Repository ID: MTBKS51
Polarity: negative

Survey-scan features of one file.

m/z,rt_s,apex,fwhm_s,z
162.885,1149,1.1e1,7,-
263.862,1149,1.4e1,4,-
134.987,1149,1.1e1,4,-
161.888,1150,8.1e0,2,-
235.931,1150,4.1e0,4,-
114.948,1150,3.0e0,3,-
129.932,1150,3.0e0,4,-
146.890,1150,1.0e1,6,-
276.835,1150,2.0e0,5,-
206.965,1151,1.9e1,5,-
105.936,1151,2.0e0,3,-
250.845,1152,5.4e0,5,-
183.015,1153,1.5e1,8,-
190.927,1154,1.7e1,4,-
173.865,1154,1.4e1,11,-
469.763,1154,7.1e0,6,-
210.946,1154,5.1e0,4,-
525.731,1154,3.0e0,4,-
248.847,1154,2.0e0,5,-
105.932,1155,4.1e0,4,-
135.902,1156,3.0e0,6,-
162.981,1157,1.8e1,8,-
190.918,1157,1.5e1,5,-
103.916,1157,1.0e1,4,-
134.869,1158,6.6e0,7,-
136.863,1158,3.0e0,3,-
138.010,1158,4.9e0,7,-
100.935,1158,3.8e0,4,-
164.927,1158,2.0e0,3,-
262.855,1159,1.0e1,6,-
104.931,1159,3.0e0,5,-
129.888,1159,3.0e0,6,-
128.928,1159,3.0e0,5,-
619.614,1159,2.0e0,3,-
145.929,1159,1.0e1,9,-
101.931,1159,4.6e0,4,-
206.969,1160,2.3e1,8,-
134.988,1160,1.8e1,7,-
103.921,1160,1.0e1,4,-
178.976,1160,1.2e1,5,-
194.900,1160,2.0e0,5,-
217.860,1161,1.4e1,6,-
262.852,1161,1.1e1,3,-
156.896,1161,9.1e0,3,-
118.989,1161,7.9e0,3,-
174.872,1161,6.1e0,7,-
128.878,1161,3.0e0,6,-
134.865,1162,1.1e1,3,-
182.906,1162,3.0e0,4,-
161.893,1163,7.7e0,7,-
178.832,1163,3.0e0,6,-
180.893,1164,7.1e0,3,-
116.927,1164,1.7e1,11,-
146.884,1164,3.0e0,4,-
152.901,1165,7.1e0,4,-
307.849,1165,7.1e0,6,-
497.747,1166,3.0e0,2,-
